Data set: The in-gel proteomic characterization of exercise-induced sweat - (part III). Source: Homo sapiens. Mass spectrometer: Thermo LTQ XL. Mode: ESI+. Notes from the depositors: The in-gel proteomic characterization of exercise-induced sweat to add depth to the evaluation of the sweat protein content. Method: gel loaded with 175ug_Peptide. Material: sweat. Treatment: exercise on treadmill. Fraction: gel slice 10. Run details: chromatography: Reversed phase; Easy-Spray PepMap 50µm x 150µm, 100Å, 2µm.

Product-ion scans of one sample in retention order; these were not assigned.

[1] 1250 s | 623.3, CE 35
ions <- data.frame(Mz = c(495.3, 605.2, 588.4, 613.8, 558.3, 392.2, 460.3, 593.1, 477.3, 604.3, 559.4, 606.3, 587.3),
  i = c(100, 9, 4, 2, 2, 2, 2, 2, 1, 1, 1, 1, 1))

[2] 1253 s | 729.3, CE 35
ions <- data.frame(Mz = c(712.4, 711.4, 700.3, 699.3, 682.3, 694.4, 681.2, 693.6, 625.3, 601.4, 713.3, 664.3, 670.3, 714.5, 669.3, 584.2, 676.3, 616.0, 663.4, 607.4, 496.3, 710.6, 526.3, 541.1, 634.3, 645.3, 720.7, 583.3, 651.1, 540.0, 686.3, 655.1, 652.3, 636.9, 697.5, 624.3),
  i = c(100, 64, 53, 50, 47, 31, 22, 18, 15, 15, 14, 14, 12, 11, 9, 7, 7, 6, 5, 5, 5, 5, 5, 4, 4, 4, 4, 4, 3, 3, 3, 3, 3, 3, 3, 3))

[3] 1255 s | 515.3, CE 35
ions <- data.frame(Mz = c(498.4, 257.1, 481.3, 480.3, 175.0, 242.0, 497.2, 341.1, 274.2, 225.1, 158.1, 367.2, 271.2, 385.2, 368.3, 402.3, 214.1, 382.2, 463.3, 325.1, 208.1, 473.4, 420.3, 256.2, 324.2, 323.2, 469.5, 496.2, 470.6, 169.1, 306.2, 240.2, 157.1, 239.0, 505.7, 278.3),
  i = c(100, 64, 63, 48, 45, 40, 38, 23, 17, 16, 11, 11, 10, 9, 9, 8, 7, 7, 6, 5, 5, 5, 4, 4, 4, 4, 4, 4, 4, 3, 3, 3, 3, 3, 3, 3))

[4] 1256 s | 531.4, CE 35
ions <- data.frame(Mz = c(513.5, 512.8, 357.1, 331.2, 296.2, 385.4, 218.1, 272.1, 495.3, 418.3, 314.0, 367.1, 200.1, 339.2, 496.4, 201.2, 384.6, 322.2, 428.4, 313.2, 383.2, 521.7, 400.2, 227.0, 340.2, 436.9, 254.1, 417.0, 270.1, 478.5, 295.6, 522.5, 403.2, 251.1, 203.2, 173.0),
  i = c(100, 43, 29, 27, 26, 26, 25, 24, 15, 14, 13, 12, 11, 9, 8, 7, 7, 6, 5, 5, 5, 5, 5, 5, 5, 4, 4, 4, 4, 4, 4, 3, 3, 3, 3, 3))

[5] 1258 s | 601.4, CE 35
ions <- data.frame(Mz = c(583.4, 431.3, 370.3, 398.2, 299.2, 566.5, 427.2, 437.3, 374.3, 353.1, 565.3, 455.3, 410.4, 204.1, 356.2, 582.4, 317.3, 578.9, 473.1, 285.2, 413.3, 570.1, 239.1, 271.2, 339.3, 591.9, 530.4, 282.0, 227.9, 186.1, 487.0, 541.3, 409.6, 592.8, 581.1, 328.3),
  i = c(100, 98, 46, 39, 35, 34, 27, 25, 23, 23, 20, 20, 20, 19, 17, 16, 14, 11, 10, 10, 9, 9, 9, 9, 8, 8, 8, 8, 8, 8, 7, 7, 7, 7, 6, 6))

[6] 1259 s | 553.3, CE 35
ions <- data.frame(Mz = c(425.3, 493.3, 535.3, 536.3, 422.2, 407.3, 354.1, 518.3, 523.4, 438.3, 534.3, 395.3, 543.7, 522.7),
  i = c(100, 17, 12, 6, 5, 4, 4, 3, 3, 2, 2, 1, 1, 1))

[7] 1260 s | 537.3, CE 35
ions <- data.frame(Mz = c(519.4, 477.4, 381.2, 518.8, 476.7, 520.4, 442.8, 493.4, 507.2, 478.3, 527.9, 422.9, 282.2, 406.0, 472.2, 408.3, 501.0, 528.8, 492.5),
  i = c(100, 41, 24, 17, 8, 7, 3, 2, 2, 2, 2, 2, 2, 2, 1, 1, 1, 1, 1))

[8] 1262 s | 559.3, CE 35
ions <- data.frame(Mz = c(499.3, 541.2, 440.2, 542.2, 540.3, 549.6, 479.4, 517.3, 465.0, 539.2, 522.8, 513.7, 444.7, 428.2, 318.3, 523.7, 500.3, 524.4, 550.7, 515.2, 516.4, 521.6, 482.3, 219.1, 258.2, 512.7, 521.0, 335.2, 466.1, 495.8, 446.0, 531.1, 427.5, 543.4, 481.2, 504.5),
  i = c(100, 25, 11, 11, 10, 7, 5, 5, 4, 4, 4, 4, 3, 3, 3, 3, 3, 3, 3, 3, 3, 2, 2, 2, 2, 2, 2, 2, 2, 2, 2, 2, 2, 2, 1, 1))

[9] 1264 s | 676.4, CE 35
ions <- data.frame(Mz = c(658.4, 502.4, 389.2, 258.2, 276.1, 512.2, 530.3, 270.1, 288.0, 401.3, 494.2, 628.4, 399.3, 485.2, 657.3, 373.3, 484.2, 240.1, 640.4, 383.1, 417.1, 646.4, 354.1, 356.2, 243.2, 269.4, 381.2, 467.3, 372.1, 398.6, 330.1, 222.1, 459.1, 641.4, 425.1, 371.2),
  i = c(100, 65, 58, 55, 46, 44, 40, 37, 33, 26, 25, 20, 18, 18, 17, 16, 15, 14, 14, 14, 14, 13, 13, 12, 11, 11, 11, 10, 10, 10, 10, 9, 9, 9, 9, 9))

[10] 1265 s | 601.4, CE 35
ions <- data.frame(Mz = c(431.3, 583.5, 370.3, 566.4, 398.2, 437.2, 299.0, 582.7, 427.3, 204.2, 374.2, 353.3, 410.1, 317.2, 413.1, 455.2, 565.2, 592.3, 356.3, 486.8, 339.2, 579.8, 578.9, 271.1, 285.2, 473.3, 282.0, 581.1, 228.0, 530.4, 186.1, 569.8, 239.1, 328.2, 211.1, 325.4),
  i = c(100, 73, 41, 32, 31, 30, 30, 27, 22, 19, 17, 17, 15, 15, 14, 13, 12, 11, 11, 10, 9, 9, 9, 8, 8, 7, 7, 7, 6, 6, 6, 6, 6, 6, 6, 6))

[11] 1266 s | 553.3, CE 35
ions <- data.frame(Mz = c(425.3, 493.3, 535.1, 536.3, 407.2, 354.3, 422.2, 523.4, 518.2, 438.4, 395.3, 543.7),
  i = c(100, 14, 14, 5, 4, 4, 4, 3, 3, 2, 2, 1))

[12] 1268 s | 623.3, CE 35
ions <- data.frame(Mz = c(495.3, 605.4, 588.3, 604.5, 593.1, 558.4, 460.4, 392.2, 559.5, 477.2, 587.3),
  i = c(100, 7, 5, 4, 2, 2, 2, 2, 1, 1, 1))

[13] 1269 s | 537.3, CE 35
ions <- data.frame(Mz = c(519.4, 477.4, 381.2, 518.6, 476.8, 493.2, 507.3, 423.1, 478.4, 442.8, 501.0, 282.1, 408.3, 528.6, 517.2, 472.4, 528.0, 502.1),
  i = c(100, 38, 22, 17, 10, 3, 2, 2, 2, 2, 2, 2, 2, 1, 1, 1, 1, 1))

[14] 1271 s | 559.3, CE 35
ions <- data.frame(Mz = c(499.3, 541.4, 540.6, 440.2, 517.3, 479.3, 542.4, 464.9, 524.2, 550.2, 539.2, 521.0, 444.8, 428.2, 513.4, 523.0, 465.9, 515.3, 549.6, 482.2, 219.1, 543.5, 303.1, 258.1, 532.1, 445.5, 551.0, 481.3, 430.6, 536.8, 500.2, 527.9, 487.1, 462.9, 514.5, 446.3),
  i = c(100, 29, 18, 12, 9, 6, 6, 5, 4, 4, 4, 4, 4, 4, 4, 3, 3, 3, 3, 3, 2, 2, 2, 2, 2, 2, 2, 2, 2, 2, 1, 1, 1, 1, 1, 1))

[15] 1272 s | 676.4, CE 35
ions <- data.frame(Mz = c(658.4, 502.3, 389.2, 258.1, 530.2, 512.2, 270.1, 276.1, 287.9, 399.0, 401.3, 494.2, 657.4, 484.3, 240.1, 628.5, 373.2, 485.3, 467.2, 640.5, 243.2, 383.3, 354.1, 356.2, 646.4, 372.2, 222.0, 417.1, 381.2, 561.6, 425.1, 459.3, 371.3, 330.1, 353.3, 269.5),
  i = c(100, 64, 59, 52, 50, 48, 44, 43, 32, 30, 24, 24, 21, 19, 18, 17, 15, 15, 15, 15, 14, 14, 13, 12, 12, 11, 11, 10, 10, 9, 9, 9, 9, 9, 8, 8))

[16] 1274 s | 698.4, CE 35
ions <- data.frame(Mz = c(570.3, 552.3, 680.5, 679.8, 668.4, 423.3, 540.3, 395.3, 441.3, 650.4, 662.3, 524.4),
  i = c(100, 9, 6, 4, 4, 2, 2, 2, 2, 2, 1, 1))

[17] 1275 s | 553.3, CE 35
ions <- data.frame(Mz = c(425.2, 493.3, 535.3, 536.2, 354.3, 422.2, 407.2, 534.5, 523.4, 518.4, 544.0, 492.7, 438.3, 458.8, 516.7),
  i = c(100, 12, 11, 5, 4, 4, 3, 3, 3, 2, 2, 2, 1, 1, 1))

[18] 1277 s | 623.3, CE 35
ions <- data.frame(Mz = c(495.3, 605.2, 588.4, 604.3, 460.4, 558.4, 593.4, 584.4, 392.4, 613.5, 586.4, 508.9, 477.4, 559.4, 606.2),
  i = c(100, 10, 4, 2, 2, 2, 2, 2, 2, 1, 1, 1, 1, 1, 1))

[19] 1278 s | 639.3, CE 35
ions <- data.frame(Mz = c(621.3, 604.2, 620.5, 602.8, 493.1, 586.3, 453.3, 629.4, 575.4, 511.4, 340.1, 408.5, 622.4, 609.4, 619.2, 595.2, 611.5, 544.8, 524.8, 608.7, 568.4, 377.3, 617.1, 412.3, 560.3, 593.0, 469.3, 579.4, 576.3, 630.2, 436.2, 578.3, 594.1, 283.3, 591.2, 545.7),
  i = c(100, 88, 19, 13, 13, 13, 11, 10, 9, 8, 8, 7, 7, 6, 6, 5, 5, 5, 4, 4, 4, 4, 4, 4, 3, 3, 3, 3, 3, 3, 3, 3, 3, 3, 3, 2))

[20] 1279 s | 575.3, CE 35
ions <- data.frame(Mz = c(557.4, 555.3, 545.4, 556.7, 537.3, 515.3, 558.3, 544.8, 461.1, 539.1, 504.2, 566.3, 480.9, 543.5, 516.4, 542.8, 375.4, 530.3, 565.5, 481.8, 540.3, 479.3, 444.2, 538.1, 553.3, 567.0, 499.3, 548.6, 462.3, 511.1, 529.1, 532.5, 552.0, 527.4, 560.7, 456.1),
  i = c(100, 45, 32, 20, 18, 11, 7, 5, 5, 4, 4, 4, 4, 3, 3, 3, 3, 3, 3, 3, 2, 2, 2, 2, 2, 2, 2, 2, 2, 2, 1, 1, 1, 1, 1, 1))

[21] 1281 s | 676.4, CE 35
ions <- data.frame(Mz = c(658.4, 502.3, 389.2, 258.1, 276.1, 512.3, 530.3, 270.1, 287.9, 401.2, 657.6, 494.2, 399.2, 240.2, 373.2, 485.3, 628.5, 484.3, 380.9, 640.3, 417.1, 371.2, 243.2, 354.0, 383.2, 222.1, 356.3, 467.1, 372.2, 330.1, 641.4, 646.5, 425.0, 353.0, 561.4, 623.4),
  i = c(100, 69, 58, 52, 48, 48, 45, 45, 36, 31, 26, 25, 22, 21, 18, 17, 17, 16, 15, 14, 14, 13, 13, 13, 13, 12, 12, 12, 11, 10, 10, 10, 9, 9, 9, 8))

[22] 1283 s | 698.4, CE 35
ions <- data.frame(Mz = c(570.3, 552.3, 680.4, 668.4, 423.4, 679.7, 540.3, 395.3, 524.3, 441.3, 650.4, 661.4, 662.3),
  i = c(100, 10, 8, 4, 3, 2, 2, 2, 2, 2, 1, 1, 1))

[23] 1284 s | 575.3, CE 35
ions <- data.frame(Mz = c(557.4, 555.3, 545.3, 537.4, 566.0, 515.3, 516.4, 461.0, 504.4, 538.9, 481.9, 530.0, 540.0, 462.0, 444.3, 531.0, 542.6, 574.9, 543.6, 565.0, 480.9, 552.9, 479.0, 566.9, 498.4, 533.5, 513.8, 554.0, 559.2, 431.4, 460.2, 438.9, 560.1),
  i = c(100, 39, 31, 12, 8, 7, 4, 4, 3, 3, 3, 3, 2, 2, 2, 2, 2, 2, 2, 2, 2, 2, 2, 1, 1, 1, 1, 1, 1, 1, 1, 1, 1))

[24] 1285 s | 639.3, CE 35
ions <- data.frame(Mz = c(621.4, 604.3, 620.3, 603.2, 586.3, 493.3, 453.3, 524.8, 340.2, 575.2, 609.2, 511.4, 629.5, 408.3, 608.4, 622.4, 568.3, 544.9, 595.4, 283.3, 377.2, 510.4, 612.5, 630.4, 602.2, 592.7, 611.4, 394.4, 469.4, 436.3, 526.0, 578.4, 576.5, 618.9, 479.1, 545.9),
  i = c(100, 85, 22, 16, 13, 11, 10, 10, 9, 8, 8, 8, 7, 6, 5, 5, 5, 5, 4, 4, 4, 4, 4, 4, 4, 3, 3, 3, 3, 3, 3, 3, 3, 3, 3, 2))

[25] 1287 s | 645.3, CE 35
ions <- data.frame(Mz = c(625.3, 610.4, 627.4, 626.8, 612.6, 392.2, 346.2, 418.2, 432.3, 477.3, 609.4, 449.4, 361.3, 607.2, 531.0, 613.6, 636.0, 628.2, 635.1, 608.6, 459.2, 614.5, 550.7, 577.4, 581.2, 600.7, 475.5, 516.2, 414.3, 630.0, 431.2, 584.3, 574.1, 606.1, 551.8, 623.2),
  i = c(100, 73, 57, 56, 40, 34, 26, 24, 20, 18, 17, 17, 14, 12, 12, 12, 11, 11, 11, 9, 7, 7, 7, 6, 6, 6, 5, 5, 5, 5, 5, 5, 5, 5, 5, 5))

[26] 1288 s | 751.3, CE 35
ions <- data.frame(Mz = c(722.3, 721.3, 734.3, 692.4, 733.3, 704.3, 623.4, 691.3, 703.3, 716.2, 624.5, 638.1, 647.4, 654.3, 637.4, 735.4, 713.7, 715.5, 707.5, 732.1, 658.7, 677.1, 689.4, 708.8, 674.4, 563.4, 562.2, 706.4, 714.7, 705.5, 648.3, 578.4, 655.6, 686.3, 672.7, 662.1),
  i = c(100, 92, 67, 63, 45, 39, 32, 31, 19, 11, 10, 9, 6, 6, 5, 5, 4, 4, 4, 4, 3, 3, 3, 3, 3, 3, 3, 3, 3, 2, 2, 2, 2, 2, 2, 2))

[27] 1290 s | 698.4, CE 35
ions <- data.frame(Mz = c(570.3, 680.3, 552.3, 668.4, 423.2, 395.2, 441.3, 540.4, 650.3, 679.4, 661.6, 524.5, 662.5),
  i = c(100, 9, 9, 3, 3, 2, 2, 2, 2, 2, 1, 1, 1))

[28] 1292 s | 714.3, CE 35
ions <- data.frame(Mz = c(684.3, 666.5, 696.5, 568.3, 586.4, 538.4, 695.7, 654.4, 556.2, 678.2, 697.4, 457.2, 609.4, 540.3, 600.0, 636.4, 683.1, 676.4, 427.3, 618.3, 677.3, 704.6, 667.6, 648.4, 620.7, 619.8, 668.8, 577.9, 679.2, 686.4, 661.7, 510.2, 550.1, 656.8, 570.4),
  i = c(100, 35, 30, 21, 18, 11, 10, 9, 7, 7, 6, 6, 5, 4, 4, 3, 3, 3, 3, 3, 2, 2, 2, 2, 2, 2, 2, 2, 1, 1, 1, 1, 1, 1, 1))

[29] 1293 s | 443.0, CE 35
ions <- data.frame(Mz = c(424.8, 266.1, 426.0, 200.0, 265.0, 399.1, 349.1, 412.2, 323.0, 397.0, 407.0, 415.2, 413.1, 232.1, 359.1, 442.8, 336.1, 329.2, 414.1, 352.0, 328.3, 398.1, 423.3, 427.4, 382.2, 433.9, 432.6, 384.9, 306.9, 156.0, 422.4, 400.2, 410.2, 302.1, 312.3, 383.9),
  i = c(100, 48, 37, 25, 22, 13, 12, 9, 8, 8, 7, 6, 6, 6, 5, 5, 5, 5, 5, 5, 4, 4, 4, 4, 4, 4, 4, 4, 4, 3, 3, 3, 3, 3, 3, 3))

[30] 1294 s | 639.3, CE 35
ions <- data.frame(Mz = c(604.4, 621.4, 620.7, 603.4, 586.4, 453.2, 609.3, 408.3, 511.2, 619.0, 524.8, 493.4, 340.3, 602.6, 629.7, 622.3, 568.2, 436.2, 575.3, 469.4, 377.2, 595.4, 510.2, 544.9, 594.4, 492.8, 611.4, 545.9, 608.4, 591.5, 283.1, 512.3, 606.9, 576.4, 628.8, 593.3),
  i = c(100, 100, 59, 20, 17, 16, 14, 12, 9, 9, 9, 9, 9, 9, 9, 7, 7, 6, 6, 6, 6, 5, 5, 5, 4, 4, 4, 4, 3, 3, 3, 3, 3, 3, 3, 3))

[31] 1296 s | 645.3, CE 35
ions <- data.frame(Mz = c(627.4, 625.2, 610.4, 612.6, 392.2, 346.2, 418.2, 449.4, 626.3, 609.5, 361.3, 635.6, 477.3, 530.9, 432.2, 607.2, 613.4, 614.6, 608.5, 615.6, 431.3, 550.7, 599.2, 584.5, 475.2, 605.8, 433.2, 581.3, 600.8, 459.3, 623.6, 636.5, 551.8, 442.2, 577.4, 414.5),
  i = c(100, 77, 57, 36, 29, 20, 18, 17, 16, 15, 14, 13, 12, 12, 12, 11, 10, 9, 9, 8, 8, 7, 6, 6, 6, 5, 5, 5, 5, 5, 4, 4, 4, 4, 4, 4))

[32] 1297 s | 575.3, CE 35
ions <- data.frame(Mz = c(557.5, 555.3, 556.8, 545.4, 537.4, 515.3, 565.7, 539.0, 481.0, 460.9, 516.3, 566.5, 544.5, 539.7, 504.4, 444.5, 345.2, 514.7, 462.0, 512.0, 531.0, 531.9, 559.5, 482.0, 551.7, 530.3, 543.3, 553.8, 498.2, 479.3, 439.0, 510.5, 478.3, 497.0, 529.3, 542.6),
  i = c(100, 43, 32, 32, 14, 8, 7, 6, 5, 5, 5, 4, 4, 3, 3, 3, 2, 2, 2, 2, 2, 2, 2, 2, 2, 2, 1, 1, 1, 1, 1, 1, 1, 1, 1, 1))

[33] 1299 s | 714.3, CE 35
ions <- data.frame(Mz = c(684.4, 666.3, 696.5, 568.3, 586.5, 695.8, 538.3, 654.4, 678.2, 556.4, 609.3, 697.5, 457.2, 585.6, 648.3, 636.2, 599.7, 677.2, 540.4, 676.2, 618.2, 679.3, 619.7, 427.2, 591.4, 704.0, 497.1, 667.5, 694.0, 692.8, 649.5, 650.7, 409.3, 578.2, 620.6, 668.3),
  i = c(100, 35, 30, 29, 16, 14, 11, 9, 7, 6, 6, 6, 4, 4, 3, 3, 3, 3, 3, 2, 2, 2, 2, 2, 2, 1, 1, 1, 1, 1, 1, 1, 1, 1, 1, 1))

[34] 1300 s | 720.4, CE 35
ions <- data.frame(Mz = c(702.5, 574.3, 700.4, 690.4, 701.9, 684.3, 672.4, 556.3, 606.3, 423.2, 544.3, 552.3, 660.1, 592.4, 526.1, 689.1, 654.4, 605.7, 685.4, 615.0, 395.3, 302.1, 710.5, 625.9, 445.2, 703.6, 626.9, 583.9, 673.7, 711.6, 660.7, 692.7, 666.1, 686.6, 693.5, 585.0),
  i = c(100, 55, 50, 48, 35, 23, 22, 17, 11, 11, 10, 7, 5, 5, 4, 4, 4, 4, 3, 3, 3, 3, 3, 3, 3, 3, 3, 2, 2, 2, 2, 2, 2, 2, 2, 2))

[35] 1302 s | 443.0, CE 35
ions <- data.frame(Mz = c(266.1, 425.2, 426.1, 424.3, 200.1, 265.0, 323.0, 348.9, 336.1, 399.0, 407.0, 329.3, 398.1, 232.1, 412.4, 422.9, 442.8, 413.3, 307.2, 434.0, 415.3, 334.1, 400.1, 414.3, 397.2, 434.8, 352.1, 405.1, 155.9, 382.3, 234.1, 337.1, 359.2, 267.3, 396.3, 328.2),
  i = c(100, 90, 58, 56, 32, 28, 14, 14, 13, 12, 11, 10, 9, 8, 8, 8, 7, 7, 6, 6, 6, 5, 5, 5, 5, 4, 4, 4, 4, 4, 4, 4, 4, 4, 3, 3))

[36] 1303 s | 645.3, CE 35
ions <- data.frame(Mz = c(625.3, 627.2, 610.4, 392.2, 626.5, 612.6, 608.9, 530.9, 628.1, 346.1, 361.2, 449.3, 418.1, 432.4, 607.2, 635.7, 459.3, 431.3, 477.3, 623.2, 614.6, 551.0, 613.5, 606.1, 629.9, 611.4, 584.2, 414.3, 615.5, 636.5, 582.3, 550.3, 519.8, 475.4, 591.1, 561.8),
  i = c(100, 76, 55, 33, 30, 24, 17, 16, 16, 13, 13, 13, 13, 12, 11, 11, 10, 8, 8, 7, 7, 7, 7, 6, 6, 6, 6, 5, 5, 4, 4, 4, 4, 4, 4, 4))

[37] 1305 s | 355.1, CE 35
ions <- data.frame(Mz = c(267.0, 337.1, 336.4, 285.0, 338.0, 311.2, 241.1, 284.4, 346.0, 339.1, 319.1, 226.1, 261.0, 283.2, 335.1, 269.0, 314.0, 310.2, 295.0, 240.2, 312.1, 309.0, 253.6, 326.3, 318.1, 299.1),
  i = c(100, 26, 11, 7, 6, 5, 5, 3, 3, 3, 2, 2, 2, 2, 2, 2, 2, 1, 1, 1, 1, 1, 1, 1, 1, 1))

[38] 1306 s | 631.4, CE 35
ions <- data.frame(Mz = c(613.5, 612.7, 614.5, 595.2, 516.8, 601.1, 621.6, 583.1, 593.3, 610.8, 571.3, 611.8, 604.0, 586.4, 239.2, 414.3, 537.9, 584.7, 570.2, 587.5, 608.8, 615.5, 596.4, 597.4, 579.6, 622.7, 598.9, 286.3, 578.3, 563.3, 620.4, 565.4, 536.4, 569.4, 535.1, 537.0),
  i = c(100, 98, 55, 51, 33, 24, 17, 14, 12, 12, 12, 12, 11, 11, 10, 10, 9, 9, 9, 9, 8, 8, 8, 8, 8, 8, 8, 8, 7, 7, 7, 7, 7, 6, 6, 6))

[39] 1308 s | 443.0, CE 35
ions <- data.frame(Mz = c(266.0, 425.0, 426.1, 265.1, 200.0, 424.3, 323.1, 336.0, 348.9, 399.4, 413.2, 232.0, 433.2, 406.7, 407.4, 412.3, 307.0, 329.2, 423.1, 401.6, 398.4, 442.8, 434.1, 156.1, 384.1, 414.4, 397.2, 347.9, 366.9, 408.4, 370.9, 385.1, 334.2, 415.3, 178.1, 366.0),
  i = c(100, 82, 64, 40, 39, 29, 16, 13, 11, 10, 10, 10, 9, 9, 7, 7, 7, 7, 6, 6, 6, 6, 5, 5, 5, 4, 4, 4, 4, 3, 3, 3, 3, 3, 3, 3))

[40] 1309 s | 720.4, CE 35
ions <- data.frame(Mz = c(702.4, 574.3, 690.4, 700.4, 684.2, 672.4, 701.7, 606.3, 556.3, 423.3, 544.2, 552.3, 526.4, 703.4, 592.4, 676.4, 685.1, 674.3, 626.9, 667.4, 662.5, 683.4, 463.3, 302.1, 654.0, 689.2, 660.7, 395.4, 615.5, 655.5, 673.5, 675.4, 605.3, 415.1, 710.6, 692.9),
  i = c(100, 56, 46, 42, 22, 21, 16, 14, 13, 9, 7, 5, 4, 4, 3, 3, 3, 3, 3, 3, 3, 3, 3, 2, 2, 2, 2, 2, 2, 2, 2, 2, 2, 2, 2, 2))
